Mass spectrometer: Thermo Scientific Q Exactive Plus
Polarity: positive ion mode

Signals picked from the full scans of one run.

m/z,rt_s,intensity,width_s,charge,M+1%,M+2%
594.6142,675,5.8e5,3,-,-,-
632.3943,675,5.6e5,3,-,-,-
1135.5521,675,5.5e5,4,1,59,-
640.9985,675,5.2e5,3,-,-,-
555.6471,675,5.1e5,4,-,-,-
594.3627,675,4.9e5,4,2,87,-
496.6108,675,4.4e5,4,-,-,-
640.7977,675,4.3e5,3,-,-,-
442.3370,676,2.6e6,10,1,21,-
587.0142,676,2.4e6,4,3,85,-
528.3127,676,1.6e6,4,3,77,-
557.0215,676,1.2e6,3,-,-,-
556.8543,676,1.0e6,3,-,-,-
623.8882,676,8.2e5,3,-,-,-
575.6631,676,7.9e5,4,3,83,-
516.9619,676,6.7e5,4,3,81,-
522.6375,676,6.2e5,5,3,76,-
649.8036,676,5.7e5,3,-,-,-
556.6875,676,5.5e5,3,-,-,-
533.2921,676,5.3e5,4,2,69,-
605.6208,676,4.8e5,4,-,-,-
626.3838,676,4.3e5,4,-,-,-
564.1919,676,9.9e5,3,3,69,-
581.3388,676,8.2e5,4,3,96,-
503.6219,676,8.1e5,6,3,74,-
569.9878,676,6.8e5,4,3,77,-
564.0245,676,6.6e5,3,3,140,-
635.1453,676,6.4e5,3,-,-,-
634.8945,676,6.1e5,3,2,118,-
568.8579,676,4.2e5,4,-,-,-
601.6894,677,2.4e6,4,3,86,-
408.3104,677,9.6e5,3,-,-,-
596.0141,677,9.3e5,4,3,86,-
355.2628,677,9.0e5,3,-,-,-
646.1521,677,8.7e5,3,-,-,-
571.5297,677,8.5e5,3,-,-,-
506.2776,677,8.4e5,3,-,-,-
425.3104,677,8.1e5,11,1,21,-
571.6972,677,8.0e5,3,-,-,-
590.3383,677,7.4e5,4,3,86,-
